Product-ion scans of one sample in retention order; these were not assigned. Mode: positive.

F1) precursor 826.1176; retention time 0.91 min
VS, over 60% | 622.0280
S, 25 to 60% | 188.0702
M, 5 to 25% | 205.0969 623.0327
W, up to 5% | 189.0733 203.0521 206.0999 540.0023 624.0345

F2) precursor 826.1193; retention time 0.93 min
VS, over 60% | 622.0289
S, 25 to 60% | 188.0704
M, 5 to 25% | 205.0966 623.0320
W, up to 5% | 146.0603 189.0731 203.0506 206.1006 540.0045 624.0341

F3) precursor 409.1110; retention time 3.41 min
VS, over 60% | 409.1099
M, 5 to 25% | 184.0730 233.0787
W, up to 5% | 131.0000 140.0698 234.0803 275.0886 407.1852

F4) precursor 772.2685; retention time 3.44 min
VS, over 60% | 177.0539
M, 5 to 25% | 145.0284 178.0580 200.0712 321.0968 339.1057
W, up to 5% | 110.0597 127.0389 152.0685 254.1023 272.1082 287.0557 322.0954 430.1431 610.2108

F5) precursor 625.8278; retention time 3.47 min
VS, over 60% | 623.0315
S, 25 to 60% | 622.0282
M, 5 to 25% | 540.0065 541.0085 624.0344
W, up to 5% | 289.9438 331.9514 351.9599 393.9719 394.9780 413.9789 415.9726 455.9885 457.9814 475.9931 476.9923 477.9900 478.9928 542.0056 558.0141 559.0212

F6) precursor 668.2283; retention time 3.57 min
VS, over 60% | 622.0291
M, 5 to 25% | 110.0604 181.0498 200.0679 539.9979 623.0328 666.3013
W, up to 5% | 97.0274 109.0280 145.0470 152.0704 172.0767 182.0559 325.0912 524.1868 558.0120

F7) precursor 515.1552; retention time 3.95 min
VS, over 60% | 109.0284
S, 25 to 60% | 272.1039
M, 5 to 25% | 110.0315 127.0382 137.0587 151.0391 177.0545 194.0590 241.0849 243.0502 258.0891 273.1107 325.1072
W, up to 5% | 81.0348 97.0279 99.0439 145.0494 149.0592 213.0900 297.1119 353.1011 380.1251

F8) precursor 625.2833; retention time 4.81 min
VS, over 60% | 622.0283
S, 25 to 60% | 623.0309
M, 5 to 25% | 540.0061
W, up to 5% | 331.9530 393.9689 413.9777 415.9698 455.9891 475.9948 477.9888 541.0063 558.0167

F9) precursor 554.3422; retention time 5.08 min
VS, over 60% | 184.0731
S, 25 to 60% | 552.3273
M, 5 to 25% | 104.1071 279.0376 534.3218
W, up to 5% | 109.0275 124.9994 177.0528 185.0759 237.0297 253.1936 258.1079 323.0887 337.1091 397.1888 552.2560 554.3406

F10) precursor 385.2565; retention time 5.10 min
VS, over 60% | 203.0697
S, 25 to 60% | 385.2540
M, 5 to 25% | 143.0486 160.0528 161.0587 171.0449 175.0754 204.0734
W, up to 5% | 115.0538 117.0708 132.0550 147.0804 188.0455 189.0498

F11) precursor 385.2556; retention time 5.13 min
VS, over 60% | 203.0707
M, 5 to 25% | 143.0502 147.0802 160.0515 171.0393 175.0781 204.0728 385.2597
W, up to 5% | 115.0543

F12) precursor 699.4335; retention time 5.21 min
VS, over 60% | 387.2051
S, 25 to 60% | 369.1939
M, 5 to 25% | 370.2009 388.2075 699.4373
W, up to 5% | 184.0699 247.0819 269.1035 287.1114 351.1849 367.1792 371.2032 372.2134 385.1895 386.1999 389.2166 391.2013

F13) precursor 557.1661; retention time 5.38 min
VS, over 60% | 184.0729
S, 25 to 60% | 554.3458
M, 5 to 25% | 104.1079 185.0758 536.3349 555.3474
W, up to 5% | 105.1066 124.9991 169.0500 177.0552 258.1090 353.2747 537.3356 554.2502

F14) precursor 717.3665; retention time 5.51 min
VS, over 60% | 717.3653
S, 25 to 60% | 715.3575
M, 5 to 25% | 555.3358
W, up to 5% | 553.2962

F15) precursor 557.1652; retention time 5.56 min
VS, over 60% | 184.0734
M, 5 to 25% | 104.1071 145.0271 177.0545 185.0767 538.3524
W, up to 5% | 86.0954 125.0003 146.9801 169.0488 178.0578 186.0797 258.1076 355.2870 375.2487 497.2336 499.2465 539.3441

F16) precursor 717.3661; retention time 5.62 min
VS, over 60% | 717.3654
M, 5 to 25% | 536.3331 555.3089
W, up to 5% | 104.1066 184.0721 556.3128 715.3516

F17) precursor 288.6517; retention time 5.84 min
VS, over 60% | 184.0737
S, 25 to 60% | 104.1076 216.9780
M, 5 to 25% | 86.0945 112.9908 124.9984 131.0003 136.9313 139.0345 149.0107 154.9428 162.9459 172.9522 180.9559 185.0733 190.9616 198.9678 210.9671 228.9768 240.1001 242.2440 254.9920

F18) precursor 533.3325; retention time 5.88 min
VS, over 60% | 184.0730
S, 25 to 60% | 261.2212
M, 5 to 25% | 104.1074 125.0004 243.2108 262.2254 353.2712 518.3224
W, up to 5% | 95.0862 121.1007 123.1158 135.1155 147.1179 149.1329 161.1320 163.1468 173.1326 185.0772 335.2579 354.2704 475.2447 520.3384

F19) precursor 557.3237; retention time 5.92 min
VS, over 60% | 501.2586
S, 25 to 60% | 104.1068 555.3148
M, 5 to 25% | 146.9804 184.0727 377.2634 491.2038 499.2404 502.2666 520.3349 557.3256
W, up to 5% | 86.0997 164.9946 280.1503 337.1992 337.2760 355.2194 457.2300 492.2061 497.2367 527.7820 538.3364

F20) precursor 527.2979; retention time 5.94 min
VS, over 60% | 337.2746
M, 5 to 25% | 95.0856 98.9840 109.1019 140.0684 155.0099 173.0207 247.0552 263.2345 338.2773 355.2823
W, up to 5% | 93.0709 107.0853 119.0853 137.0958 137.1306 161.1326 179.1796 245.2281 264.2377 356.2909

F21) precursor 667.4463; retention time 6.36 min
VS, over 60% | 371.2102
S, 25 to 60% | 353.2004 622.0289
M, 5 to 25% | 259.1211 354.2043 372.2148 389.2194 390.2301 667.4448
W, up to 5% | 184.0728 358.1633 362.2658 369.1897 371.1408 373.2162 375.2037 623.0309

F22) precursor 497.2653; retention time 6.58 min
VS, over 60% | 195.0031
S, 25 to 60% | 184.0731 306.2794
M, 5 to 25% | 307.2834
W, up to 5% | 120.0814 196.0078 228.9816 442.2014 460.2071

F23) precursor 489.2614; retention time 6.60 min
VS, over 60% | 184.0744
M, 5 to 25% | 104.1069 124.9984 476.3117
W, up to 5% | 155.0101 166.0630 258.1136 311.2571 335.2608 373.2267 431.2128

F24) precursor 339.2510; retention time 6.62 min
VS, over 60% | 339.2506
M, 5 to 25% | 337.2050
W, up to 5% | 95.0902 109.1006 184.0737 231.0894 335.0016

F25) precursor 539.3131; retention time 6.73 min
VS, over 60% | 146.9812 337.2739 483.2486
M, 5 to 25% | 86.0972 104.1070 164.9912 240.0985 337.2081 338.2772 359.2561 371.1816 484.2512 539.3162
W, up to 5% | 81.0705 95.0855 123.1174 147.1171 184.0729 212.0543 322.9584 371.6814 473.1956

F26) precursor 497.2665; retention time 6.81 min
VS, over 60% | 457.2311 473.1985
S, 25 to 60% | 337.2737 474.2002
M, 5 to 25% | 120.9653 172.9564 184.0728 190.9658 195.0006 337.2063 338.2060 338.2766 377.2655 439.2221 455.1844 458.2382
W, up to 5% | 104.1071 145.9941 341.1979 364.9705 440.2273 475.2070

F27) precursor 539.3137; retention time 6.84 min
VS, over 60% | 483.2481
S, 25 to 60% | 104.1071
M, 5 to 25% | 146.9820 184.0733 337.2048 337.2732 473.1978 484.2510 502.3292 509.7757 539.3137
W, up to 5% | 86.0968 105.1106 212.0533 240.0999 338.2764 371.1801 439.2214 474.2016 502.2631 503.3326 510.2778

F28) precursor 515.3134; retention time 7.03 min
VS, over 60% | 459.2484
S, 25 to 60% | 104.1070
M, 5 to 25% | 146.9814 184.0742 313.2736 460.2517 478.3287 485.7763 515.3130
W, up to 5% | 86.0967 198.9668 212.0506 216.9785 240.0981 314.2793 334.9612 415.2221 449.1976 467.2080 478.2601 479.3333 486.2771

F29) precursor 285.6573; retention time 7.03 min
VS, over 60% | 184.0726
S, 25 to 60% | 104.1074 112.9909 124.9983 149.0134 180.9572 198.9678 216.9769
M, 5 to 25% | 86.0952 118.9146 131.0024 136.9308 139.0318 154.9421 162.9467 167.0255 172.9503 190.9625 210.9669 217.9866 228.9805 246.9917

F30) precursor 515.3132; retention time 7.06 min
VS, over 60% | 459.2484
S, 25 to 60% | 104.1069
M, 5 to 25% | 146.9812 184.0727 313.2740 460.2521 478.3295
W, up to 5% | 86.0959 105.1098 124.9985 198.9691 212.0502 216.9782 228.9756 240.0976 314.2785 337.2716 415.2220 479.3325 485.7736 513.3174 515.3110

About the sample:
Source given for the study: food metagenome
Instrument: maXis
Study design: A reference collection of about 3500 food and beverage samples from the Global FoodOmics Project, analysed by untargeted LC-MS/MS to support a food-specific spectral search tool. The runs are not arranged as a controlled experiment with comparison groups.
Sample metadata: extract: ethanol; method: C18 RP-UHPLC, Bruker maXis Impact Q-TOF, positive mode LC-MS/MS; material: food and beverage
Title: Global Foodomics dataset 3500
